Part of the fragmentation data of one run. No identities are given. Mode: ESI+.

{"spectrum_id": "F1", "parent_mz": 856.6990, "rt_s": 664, "peak_list": [[158.9660,1899],[200.9569,2206],[226.9534,10000],[243.9434,983],[244.9844,1179],[270.9824,793],[311.9273,873],[362.9287,1761],[379.9185,910],[447.9030,801]]}

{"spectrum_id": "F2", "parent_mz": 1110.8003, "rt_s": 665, "peak_list": [[158.9654,1687],[226.9519,7671],[294.9384,1665],[362.9286,5435],[430.9142,10000],[498.9042,2983],[566.8538,1164],[566.8924,2362],[634.8266,1310],[702.8519,1234]]}

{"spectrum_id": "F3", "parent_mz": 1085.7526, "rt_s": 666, "peak_list": [[158.9656,1857],[226.9507,10000],[270.9825,1780],[336.9335,1810],[362.9324,947],[430.9102,1780],[474.9296,1130],[498.8899,1512],[540.8821,1016],[881.7678,871]]}

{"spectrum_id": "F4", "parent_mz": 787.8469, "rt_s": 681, "peak_list": [[158.9576,1119],[184.0764,1028],[226.9491,10000],[243.9377,1143],[270.9843,807],[336.9196,716],[362.9195,807],[378.9083,746],[430.9189,731],[474.9002,624]]}

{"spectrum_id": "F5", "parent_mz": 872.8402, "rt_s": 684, "peak_list": [[158.9639,1543],[226.9543,10000],[294.9388,979],[326.9576,727],[362.8759,831],[362.9286,2211],[430.9121,3701],[498.8849,660],[702.8640,838],[802.9584,682]]}

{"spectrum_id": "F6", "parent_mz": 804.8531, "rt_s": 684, "peak_list": [[158.9691,2314],[200.9597,610],[226.9515,10000],[227.9607,592],[270.9681,568],[294.9256,562],[294.9508,793],[362.9287,1599],[428.9710,663],[430.9162,1083]]}

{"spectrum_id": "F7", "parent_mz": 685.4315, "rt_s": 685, "peak_list": [[140.0692,501],[158.9608,984],[161.0127,421],[162.0528,458],[226.9572,941],[343.1865,439],[347.1147,421],[348.9907,551],[619.5193,538],[685.4341,10000]]}

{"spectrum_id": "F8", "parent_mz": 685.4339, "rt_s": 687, "peak_list": [[158.9256,601],[200.9552,626],[226.9187,737],[226.9546,1158],[243.9353,576],[280.9991,657],[362.9101,514],[685.4289,10000]]}

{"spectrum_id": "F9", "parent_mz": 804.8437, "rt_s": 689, "peak_list": [[134.9912,747],[158.9629,2876],[226.9059,708],[226.9505,10000],[243.9494,450],[270.9735,792],[294.9342,450],[362.9276,2377],[396.8573,562],[430.9092,2275]]}

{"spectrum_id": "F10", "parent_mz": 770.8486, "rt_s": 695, "peak_list": [[158.9644,1305],[226.9509,10000],[227.9566,623],[294.9364,993],[362.9225,1454],[430.9178,628]]}

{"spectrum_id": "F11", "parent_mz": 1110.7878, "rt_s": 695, "peak_list": [[158.9672,2717],[226.9511,10000],[294.9365,1643],[362.9199,8706],[363.9119,1153],[430.9145,9204],[431.9303,1335],[498.8954,4282],[566.8881,3389],[702.8433,1240]]}

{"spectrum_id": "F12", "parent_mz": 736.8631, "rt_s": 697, "peak_list": [[158.9650,859],[226.9538,10000],[258.9708,464],[260.9490,515],[270.9805,515],[294.9340,1688],[362.9261,2238],[430.9149,1654],[431.9236,652],[670.6081,538]]}

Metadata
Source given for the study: animalia
Instrument: maXis
Preparation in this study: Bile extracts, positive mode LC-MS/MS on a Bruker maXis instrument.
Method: positive mode LC-MS/MS, maXis
Material: bile
Dataset: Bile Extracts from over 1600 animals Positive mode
